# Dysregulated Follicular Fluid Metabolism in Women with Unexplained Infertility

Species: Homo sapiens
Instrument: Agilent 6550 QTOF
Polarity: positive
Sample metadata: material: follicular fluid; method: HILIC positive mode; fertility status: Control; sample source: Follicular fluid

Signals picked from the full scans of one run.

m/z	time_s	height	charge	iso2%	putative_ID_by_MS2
575.4863	293	1.0e4	1	-
496.3363	297	9.8e5	1	4	LPC 16:0, C24H50NO7P [M+H]+
534.2919	297	4.8e5	1	-
520.3353	297	3.1e5	1	-
558.2911	297	1.2e5	1	-
518.3173	297	1.0e5	1	-	C24H50NNaO7P+
562.3240	297	6.3e4	-	-
560.3074	297	5.7e4	1	-
542.3171	297	2.7e4	1	-
494.3184	297	1.5e4	-	-
510.3453	297	1.2e4	-	-
260.1830	297	1.0e4	-	-
468.3033	301	1.4e4	-	-
482.3160	301	8.7e3	-	-
482.3531	301	8.5e3	-	-
206.9798	305	3.2e4	-	-
521.2482	305	1.3e4	1	-
339.3698	305	1.3e4	1	-
363.2000	309	6.0e4	-	-
434.2367	309	5.3e4	1	-
477.2789	309	2.4e4	1	-
450.2109	309	2.0e4	1	-
379.1745	309	2.0e4	-	-
548.3156	309	1.7e4	1	-
212.8489	309	1.3e4	-	-
593.3738	309	1.0e4	1	-
591.3597	309	1.0e4	-	-
453.2757	309	1.0e4	-	-
550.3326	309	1.0e4	-	-
491.2961	309	9.9e3	1	-
605.3744	309	9.4e3	-	-
481.3114	309	9.3e3	-	-
158.1160	314	2.5e5	1	-
341.2186	314	7.6e4	1	5
196.0709	314	5.3e4	-	-
412.2549	314	4.6e4	1	-
394.2444	314	3.8e4	-	-
455.2964	314	3.0e4	1	-
465.2809	314	2.6e4	1	-
426.2707	314	2.4e4	1	-
526.3333	314	2.0e4	1	-
246.1671	314	2.0e4	-	-
483.2928	314	1.8e4	-	-
406.2426	314	1.7e4	1	-
479.2962	314	1.6e4	1	-
382.2457	314	1.6e4	-	-
408.2597	314	1.5e4	1	-
540.3490	314	1.5e4	1	-
469.3111	314	1.4e4	1	-
569.3728	314	1.4e4	-	-
271.2208	314	1.4e4	-	-
255.2261	314	1.2e4	-	-
384.2597	314	1.2e4	2	-
583.3889	314	1.1e4	-	-
508.3223	314	1.1e4	-	-
449.2848	314	1.1e4	-	-
240.1771	314	1.1e4	-	-
467.2955	314	1.0e4	-	-
579.3587	314	9.9e3	-	-
180.0978	314	9.7e3	-	-
654.4260	314	9.4e3	-	-
581.3729	314	9.3e3	-	-
597.3713	314	9.1e3	1	-
463.3004	314	9.1e3	1	-
218.1958	314	8.9e3	-	-
538.3341	314	8.8e3	-	-
595.3877	314	8.6e3	-	-
160.1787	318	1.8e4	-	-
200.1845	318	1.6e4	-	-
681.5710	318	1.3e4	-	-
196.8750	318	1.3e4	-	-
126.1261	318	1.0e4	-	-
113.1060	318	1.0e4	-	-
370.4116	318	9.2e3	-	-
146.1635	318	9.0e3	-	-
232.1522	328	9.2e4	1	-
279.1342	328	4.3e4	1	5
350.1707	328	2.5e4	1	-
202.1416	328	2.1e4	-	-
334.1760	328	1.1e4	1	-
364.1862	328	9.8e3	-	-
352.1859	328	8.7e3	-	-
166.0821	333	4.5e4	1	-
182.0557	333	4.2e4	-	-
297.1443	333	2.2e4	1	-
336.1554	333	1.4e4	-	-
319.1624	333	1.4e4	-	-
263.1029	333	1.3e4	-	-
252.1599	333	1.2e4	-	-
144.1005	337	4.1e6	1	1
116.0693	337	1.5e4	-	-
212.0924	337	8.7e3	-	-
283.1289	337	8.6e3	1	-
433.1093	341	1.5e5	-	-
302.1934	346	1.2e5	1	-
241.1519	346	1.9e4	1	-
337.0650	346	9.4e3	-	-
118.0857	349	8.1e6	1	-
229.1528	349	3.4e5	1	-	C11H21N2O3+
130.0849	349	8.5e4	-	-
218.1365	353	1.9e5	-	-
370.4132	358	6.4e5	1	-
140.0666	358	3.4e5	1	-
131.1162	358	8.0e4	1	-
296.3284	358	6.6e4	-	-
156.0401	358	4.9e4	-	-
107.0480	358	4.2e4	-	-
341.2189	358	3.9e4	-	-
434.2369	358	2.5e4	-	-
498.3383	358	2.5e4	-	-
410.4431	358	2.1e4	-	-
569.3751	358	2.0e4	-	-
455.2979	358	1.1e4	-	-
210.0478	361	1.3e4	-	-
158.9623	365	4.0e4	-	-
430.9094	365	2.4e4	-	-
362.9230	365	2.0e4	-	-
498.8963	365	1.1e4	-	-
634.8706	365	1.1e4	-	-
702.8571	365	1.0e4	-	-
566.8831	365	9.9e3	-	-
838.8307	365	9.7e3	-	-
770.8441	365	8.7e3	-	-
906.8180	365	8.6e3	-	-
226.9493	369	8.8e4	1	-
160.0351	369	1.1e4	-	-
254.8966	372	9.4e3	-	-
322.8834	372	8.9e3	-	-
291.0690	377	1.1e5	-	-
164.9278	377	7.0e4	-	-
176.0635	377	2.7e4	-	-
186.9096	377	2.4e4	-	-
269.0872	377	2.1e4	-	-
234.0742	377	2.1e4	-	-
305.1107	377	1.9e4	-	-
326.2608	377	1.2e4	-	-
188.0682	377	1.2e4	-	-
283.2188	377	1.1e4	-	-
397.2964	377	8.6e3	-	-
182.0767	383	4.6e4	-	-
427.3020	383	3.2e4	1	9
498.3383	383	2.8e4	-	-
341.2192	383	2.1e4	1	-
333.1056	383	1.5e4	-	-
243.2265	383	1.1e4	-	-
348.1538	383	1.0e4	-	-
384.2625	383	1.0e4	-	-
204.1212	386	1.2e6	1	-
142.9461	386	1.6e4	-	-
145.0476	386	1.5e4	-	-
113.1059	386	1.3e4	-	-
284.8844	386	8.4e3	-	-
160.0948	391	1.0e5	-	-
144.1000	391	1.6e4	-	-
138.0530	391	8.9e3	-	-
350.1708	393	8.7e4	1	-
118.0852	393	8.5e4	1	-
336.1556	393	6.7e4	1	-
279.1343	393	5.6e4	-	-
693.2806	393	4.1e4	1	-
265.1191	393	2.5e4	-	-
364.1881	393	2.1e4	1	-
199.1532	393	1.9e4	-	-
334.1760	393	1.6e4	1	-
404.8423	393	1.3e4	-	-
432.1833	397	4.8e5	1	3
293.1683	397	3.6e5	1	2
212.0927	397	2.4e5	1	4
283.1294	397	2.0e5	1	4
297.1451	397	1.6e5	1	4
354.1663	397	1.1e5	1	6
352.1867	397	9.7e4	1	-
423.2237	397	7.7e4	1	-
326.1713	397	7.7e4	1	6
397.2079	397	7.1e4	1	7
368.1812	397	6.0e4	1	-
173.1266	397	5.5e4	-	-
320.1602	397	4.8e4	1	-
409.2075	397	4.7e4	1	-
468.2456	397	4.6e4	1	10
245.1834	397	4.6e4	1	-
188.1735	397	4.4e4	1	-
421.2076	397	3.9e4	1	-
494.2610	397	3.8e4	1	-
281.1499	397	3.7e4	1	-
338.1708	397	3.7e4	-	-
425.2045	397	3.7e4	-	-
411.2233	397	3.1e4	1	-
405.2126	397	3.1e4	1	-
439.2166	397	2.8e4	-	-
391.1967	397	2.8e4	1	-
407.1923	397	2.7e4	1	-
482.2598	397	2.5e4	1	-
107.0479	397	2.4e4	-	-
480.2443	397	2.4e4	1	-
340.1870	397	2.2e4	1	-
101.1058	397	2.2e4	-	-
176.0718	397	2.2e4	-	-
206.0999	397	2.2e4	-	-
266.1042	397	2.1e4	1	-
448.2547	397	2.0e4	1	-
476.2495	397	2.0e4	1	-
185.1375	397	1.9e4	-	-
187.1422	397	1.8e4	-	-
450.2344	397	1.8e4	-	-
407.2267	397	1.7e4	1	-
240.1237	397	1.7e4	1	-
492.2440	397	1.7e4	-	-
462.2335	397	1.6e4	1	-
437.2410	397	1.5e4	-	-
224.1109	397	1.4e4	-	-
350.2238	397	1.4e4	-	-
553.2972	397	1.4e4	-	-
171.1485	397	1.4e4	-	-
365.2159	397	1.4e4	-	-
366.1661	397	1.3e4	1	-
409.2406	397	1.3e4	-	-
535.2866	397	1.3e4	1	-
519.2911	397	1.3e4	1	-
366.2028	397	1.3e4	-	-
286.1289	397	1.3e4	-	-
478.2294	397	1.2e4	-	-
247.1085	397	1.2e4	-	-
478.2650	397	1.2e4	-	-
377.2189	397	1.1e4	-	-
435.2258	397	1.1e4	-	-
480.2787	397	1.0e4	-	-
451.2259	397	1.0e4	-	-
169.1425	397	1.0e4	-	-
266.1565	397	1.0e4	-	-
309.1790	397	9.9e3	-	-
311.1609	397	9.9e3	-	-
462.2682	397	9.8e3	1	-
437.2026	397	9.8e3	-	-
236.1465	397	9.3e3	-	-
521.2711	397	9.3e3	-	-
414.1718	397	9.1e3	-	-
547.2863	397	9.0e3	-	-
510.2564	397	8.8e3	-	-
227.1839	397	8.7e3	-	-
508.2804	397	8.6e3	-	-
419.1912	397	8.5e3	-	-
491.2952	397	8.5e3	-	-
235.0588	400	1.7e5	1	3
369.2131	400	1.0e5	1	-
440.2495	400	7.6e4	1	-
308.1607	400	6.6e4	-	-
324.1916	400	6.1e4	-	-
383.2285	400	5.6e4	1	-
322.1759	400	5.5e4	1	-
452.2494	400	5.3e4	1	-
454.2648	400	5.1e4	1	-
395.2283	400	4.8e4	1	-
379.1974	400	4.0e4	-	-
511.2862	400	4.0e4	1	-
466.2650	400	4.0e4	1	-
393.2125	400	3.5e4	1	-
255.1348	400	3.4e4	-	-
523.2867	400	3.2e4	1	-
298.1763	400	3.2e4	1	-
525.3012	400	3.0e4	1	-
422.2391	400	2.9e4	-	-
537.3015	400	2.8e4	1	-
539.2839	400	2.4e4	1	-
495.2898	400	2.4e4	-	-
509.3049	400	2.3e4	1	-
436.2537	400	2.0e4	-	-
493.2754	400	2.0e4	-	-
464.2494	400	2.0e4	1	-
582.3239	400	1.9e4	1	-
424.2528	400	1.9e4	-	-
438.2692	400	1.9e4	1	-
507.2906	400	1.8e4	-	-
580.3415	400	1.7e4	-	-
566.3244	400	1.7e4	-	-
594.3247	400	1.7e4	1	-
608.3382	400	1.7e4	1	-
277.0867	400	1.6e4	-	-
596.3374	400	1.6e4	1	-
565.2980	400	1.6e4	-	-
351.2030	400	1.5e4	-	-
381.2125	400	1.5e4	-	-
483.2901	400	1.5e4	-	-
622.7768	400	1.4e4	-	-
496.2411	400	1.3e4	-	-
610.3166	400	1.3e4	-	-
554.3255	400	1.3e4	-	-
380.1915	400	1.2e4	-	-
551.2811	400	1.2e4	-	-
578.3272	400	1.1e4	-	-
742.7347	400	1.1e4	-	-
412.2549	400	1.1e4	-	-
203.0505	400	1.1e4	-	-
410.2398	400	1.0e4	-	-
651.3780	400	1.0e4	-	-
568.3393	400	1.0e4	-	-
128.1165	400	1.0e4	-	-
653.3618	400	9.9e3	-	-
564.3140	400	9.8e3	-	-
231.1676	400	9.4e3	-	-
248.1465	400	8.9e3	-	-
637.3628	400	8.8e3	-	-
521.3036	400	8.7e3	-	-
679.3751	400	8.5e3	-	-
524.7994	400	8.5e3	-	-
116.0695	403	4.5e5	1	-
203.1481	403	1.5e5	1	-
609.2749	403	3.4e4	1	10
382.8619	403	2.4e4	-	-
249.0741	403	1.9e4	1	-
247.1377	403	1.8e4	-	-
502.8192	403	1.2e4	-	-
182.0792	407	9.7e4	-	-
136.0742	407	8.7e4	-	-
143.0798	407	6.7e4	-	-
165.0530	407	5.2e4	-	-
123.0424	407	3.2e4	-	-
119.0482	407	2.2e4	-	-
147.0421	407	1.7e4	-	-
130.0851	407	1.1e4	-	-
158.0614	407	8.8e3	-	-
117.0893	411	5.5e4	-	-
180.0669	411	2.6e4	-	-
174.0853	411	2.1e4	-	-
194.1151	411	2.1e4	1	-
135.0455	411	1.9e4	-	-
276.1414	415	2.3e5	1	-	C12H22NO6+
294.1519	415	1.5e5	1	-	C12H24NO7+
258.1313	415	2.9e4	-	-
230.1369	415	2.5e4	1	-
102.1264	415	1.5e4	-	-
262.9041	415	1.4e4	-	-
162.1124	418	1.2e7	1	1	C7H16NO3+
102.0902	418	7.8e4	-	-
103.0374	418	4.2e4	-	-
184.0921	418	3.7e4	-	-
132.0754	422	1.6e6	1	-
160.1314	422	1.1e5	-	-
241.1522	422	2.0e4	1	-
114.0644	422	1.5e4	-	-
383.1776	422	1.5e4	-	-
188.1020	422	1.0e4	-	-
229.1527	427	3.4e5	1	-
310.1254	427	7.1e4	1	-
328.1356	427	4.9e4	1	7
349.1361	427	2.0e4	-	-
357.2457	427	8.8e3	-	-
175.1174	430	7.4e5	1	-	C6H15N4O2+
146.0908	430	2.7e5	-	-
146.1159	430	2.4e5	-	-
260.1105	430	8.9e4	-	-
278.1208	430	6.3e4	-	-
367.1467	430	5.2e4	1	-
365.1019	430	3.8e4	-	-
189.1577	430	3.4e4	1	-
609.2748	430	2.1e4	1	-
159.0742	430	1.8e4	-	-
258.1411	430	1.8e4	-	-
158.0901	430	1.7e4	-	-
189.1321	430	1.6e4	-	-
246.1785	430	1.2e4	-	-
281.1457	430	1.0e4	-	-
275.1026	430	1.0e4	-	-
316.1837	430	1.0e4	1	-
129.0645	433	5.2e5	-	-
118.0596	433	7.0e4	1	20
212.0925	433	4.3e4	-	-
294.0976	433	2.2e4	-	-
312.1081	433	2.1e4	-	-
276.0884	433	1.1e4	-	-
263.1028	433	9.8e3	-	-
232.1158	433	9.3e3	-	-
262.1264	437	4.7e5	1	-
280.1365	437	2.5e5	-	-	C11H22NO7+
244.1154	437	6.1e4	-	-
216.1206	437	4.5e4	1	-
283.1293	437	4.3e4	-	-
124.0855	437	2.5e4	1	-
234.1309	437	1.4e4	-	-
130.0486	440	1.5e6	1	-
170.0902	440	7.1e4	1	-
111.0429	440	3.8e4	1	-
147.1118	440	2.6e4	-	-
423.2227	440	1.7e4	-	-
102.0535	440	1.5e4	-	-
253.1189	440	1.2e4	-	-
308.1604	440	1.2e4	-	-
326.1714	440	9.3e3	-	-
147.0750	444	4.8e5	-	-	C5H11N2O3+
258.1080	444	4.3e5	-	-	C8H21NO6P+
104.1059	444	6.0e4	-	-
337.1680	444	4.4e4	1	-
385.1725	448	4.2e5	1	-
413.2138	448	1.0e5	-	-
239.1063	454	1.3e7	1	7
477.2018	454	5.6e6	1	9	C16H37N4O8S2+
715.2993	454	6.7e5	1	16
953.3964	454	3.9e5	1	24
221.0930	454	8.9e4	1	5
131.1161	454	4.0e4	1	-
